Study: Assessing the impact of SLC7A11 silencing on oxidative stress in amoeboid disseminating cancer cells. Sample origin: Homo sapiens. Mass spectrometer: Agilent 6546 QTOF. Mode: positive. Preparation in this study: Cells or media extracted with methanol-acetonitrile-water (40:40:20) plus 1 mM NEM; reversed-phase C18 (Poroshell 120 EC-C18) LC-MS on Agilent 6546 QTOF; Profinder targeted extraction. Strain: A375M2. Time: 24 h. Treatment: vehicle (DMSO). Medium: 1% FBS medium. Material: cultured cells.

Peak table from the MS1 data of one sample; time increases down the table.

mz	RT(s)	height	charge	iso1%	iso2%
300.334	654	2.2e4	-	-	-
574.280	654	1.3e4	-	-	-
493.037	654	1.2e4	-	-	-
138.090	654	8.9e3	-	-	-
509.004	654	7.9e3	-	-	-
922.060	654	7.0e3	-	-	-
1002.064	654	6.9e3	-	-	-
930.558	654	5.3e3	-	-	-
647.020	654	5.3e3	-	-	-
295.094	655	2.8e4	-	-	-
579.233	655	2.8e4	-	-	-
471.056	655	2.7e4	-	-	-
557.251	655	1.9e4	-	-	-
857.355	655	1.9e4	-	-	-
113.070	655	1.8e4	-	-	-
112.111	655	1.8e4	-	-	-
701.488	655	1.6e4	1	39	-
183.147	655	1.6e4	-	-	-
229.153	655	1.6e4	-	-	-
169.132	655	1.3e4	-	-	-
416.224	655	1.2e4	-	-	-
551.233	655	1.2e4	-	-	-
125.070	655	1.1e4	-	-	-
209.090	655	1.0e4	-	-	-
317.085	655	9.6e3	-	-	-
183.111	655	9.1e3	-	-	-
1114.482	655	8.9e3	-	-	-
362.129	655	8.8e3	-	-	-
165.062	655	7.8e3	-	-	-
573.215	655	7.2e3	-	-	-
341.099	655	6.9e3	-	-	-
144.064	655	6.4e3	-	-	-
939.494	656	5.3e3	-	-	-
359.164	658	8.2e3	-	-	-
158.025	658	8.2e3	-	-	-
212.035	658	5.7e3	-	-	-
195.111	659	3.3e4	-	-	-
277.113	659	2.7e4	-	-	-
326.129	659	2.3e4	-	-	-
370.095	659	1.4e4	-	-	-
